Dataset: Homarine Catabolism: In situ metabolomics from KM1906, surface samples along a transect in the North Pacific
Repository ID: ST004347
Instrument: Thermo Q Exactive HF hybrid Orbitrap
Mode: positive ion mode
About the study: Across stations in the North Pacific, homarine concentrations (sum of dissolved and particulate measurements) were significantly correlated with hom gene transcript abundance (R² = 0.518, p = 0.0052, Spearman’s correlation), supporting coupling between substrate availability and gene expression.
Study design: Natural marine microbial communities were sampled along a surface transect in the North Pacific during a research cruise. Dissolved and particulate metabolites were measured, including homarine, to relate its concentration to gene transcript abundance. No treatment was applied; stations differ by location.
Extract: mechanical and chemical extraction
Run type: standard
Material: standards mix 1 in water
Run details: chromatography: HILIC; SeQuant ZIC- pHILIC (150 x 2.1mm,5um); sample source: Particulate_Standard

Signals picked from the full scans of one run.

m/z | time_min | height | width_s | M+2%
552.871 | 19.17 | 4.6e4 | 78 | -
280.900 | 19.17 | 2.8e4 | 39 | -
108.081 | 19.17 | 2.0e4 | 28 | -
419.316 | 19.17 | 2.0e4 | 53 | -
72.045 | 19.18 | 2.3e4 | 9 | -
197.154 | 19.20 | 2.2e4 | 62 | -
234.134 | 19.20 | 2.2e4 | 72 | -
604.821 | 19.21 | 2.7e4 | 42 | -
172.097 | 19.21 | 2.1e4 | 58 | -
506.854 | 19.21 | 2.0e4 | 15 | -
227.264 | 19.21 | 1.9e4 | 10 | -
411.990 | 19.21 | 1.9e4 | 12 | -
336.326 | 19.23 | 6.2e4 | 4 | -
274.274 | 19.23 | 5.9e4 | 6 | -
132.077 | 19.23 | 5.2e4 | 6 | -
114.067 | 19.23 | 5.2e4 | 5 | -
230.085 | 19.23 | 4.5e4 | 4 | -
144.102 | 19.23 | 3.4e4 | 12 | -
248.170 | 19.23 | 3.2e4 | 13 | -
299.258 | 19.23 | 3.1e4 | 62 | -
420.332 | 19.23 | 2.3e4 | 32 | -
132.066 | 19.23 | 2.2e4 | 16 | -
84.045 | 19.23 | 2.2e4 | 34 | -
243.207 | 19.23 | 2.1e4 | 12 | -
371.327 | 19.23 | 2.0e4 | 10 | -
271.227 | 19.23 | 1.9e4 | 23 | -
355.368 | 19.23 | 1.9e4 | 12 | -
682.799 | 19.23 | 1.9e4 | 10 | -
300.928 | 19.25 | 3.9e4 | 141 | -
518.901 | 19.25 | 3.9e4 | 8 | -
435.951 | 19.25 | 2.3e4 | 96 | -
174.113 | 19.25 | 1.9e4 | 24 | -
316.285 | 19.25 | 1.9e4 | 32 | -
423.869 | 19.26 | 2.5e4 | 13 | -
123.965 | 19.26 | 2.3e4 | 108 | -
67.042 | 19.26 | 2.0e4 | 7 | -
186.185 | 19.28 | 2.2e4 | 46 | -
125.038 | 19.28 | 2.0e4 | 79 | -
620.781 | 19.29 | 2.0e4 | 12 | -
252.144 | 19.31 | 2.0e4 | 15 | -
121.101 | 19.31 | 1.9e4 | 49 | -
181.997 | 19.32 | 1.9e4 | 7 | -
109.065 | 19.34 | 1.9e4 | 30 | -
81.071 | 19.40 | 2.3e4 | 161 | -
105.070 | 19.40 | 2.1e4 | 237 | -
280.163 | 19.42 | 2.1e4 | 10 | -
129.091 | 19.42 | 1.9e4 | 45 | -
462.147 | 19.43 | 2.3e4 | 79 | -
195.138 | 19.45 | 1.9e4 | 12 | -
583.839 | 19.46 | 2.3e4 | 37 | -
202.144 | 19.46 | 1.9e4 | 23 | -
60.058 | 19.48 | 7.7e4 | 20 | -
172.116 | 19.49 | 2.0e4 | 133 | -
252.046 | 19.49 | 2.0e4 | 26 | -
416.862 | 19.49 | 1.9e4 | 15 | -
468.942 | 19.55 | 2.5e4 | 21 | -
656.846 | 19.57 | 2.1e4 | 20 | -
504.883 | 19.57 | 2.0e4 | 135 | -
682.798 | 19.57 | 1.9e4 | 21 | -
121.029 | 19.59 | 1.9e4 | 7 | -
504.862 | 19.60 | 4.0e4 | 120 | -
103.087 | 19.60 | 4.0e4 | 13 | -
312.987 | 19.60 | 2.0e4 | 57 | -
125.091 | 19.62 | 1.9e4 | 20 | -
383.877 | 19.65 | 3.0e4 | 97 | -
476.891 | 19.66 | 2.9e4 | 126 | -
583.839 | 19.66 | 2.2e4 | 16 | -
346.982 | 19.66 | 2.0e4 | 21 | -
89.080 | 19.68 | 2.0e4 | 16 | -
110.060 | 19.69 | 2.3e4 | 44 | -
355.935 | 19.69 | 2.1e4 | 64 | -
153.077 | 19.69 | 1.9e4 | 141 | -
456.883 | 19.71 | 2.9e4 | 86 | -
295.973 | 19.71 | 2.0e4 | 63 | -
125.038 | 19.73 | 1.9e4 | 13 | -
71.050 | 19.74 | 2.0e4 | 53 | -
536.166 | 19.77 | 2.5e4 | 97 | -
227.212 | 19.77 | 2.1e4 | 80 | -
312.041 | 19.77 | 2.1e4 | 21 | -
129.091 | 19.82 | 2.3e4 | 19 | -
172.153 | 19.82 | 2.1e4 | 38 | -
70.041 | 19.83 | 2.9e4 | 10 | -
111.117 | 19.83 | 2.3e4 | 80 | -
224.100 | 19.83 | 2.1e4 | 132 | -
100.025 | 19.83 | 2.0e4 | 16 | -
93.041 | 19.83 | 1.9e4 | 55 | -
96.056 | 19.85 | 4.4e4 | 19 | -
138.066 | 19.85 | 2.4e4 | 45 | -
164.136 | 19.85 | 2.2e4 | 144 | -
480.862 | 19.85 | 2.1e4 | 44 | -
93.070 | 19.85 | 1.9e4 | 22 | -
395.920 | 19.86 | 8.1e4 | 258 | -
97.051 | 19.86 | 2.1e4 | 17 | -
227.267 | 19.86 | 2.1e4 | 44 | -
213.078 | 19.86 | 1.9e4 | 20 | -
656.846 | 19.88 | 2.1e4 | 7 | -
503.865 | 19.88 | 2.0e4 | 57 | -
419.316 | 19.88 | 2.0e4 | 13 | -
127.076 | 19.91 | 2.8e4 | 300 | -
620.781 | 19.91 | 2.2e4 | 47 | -
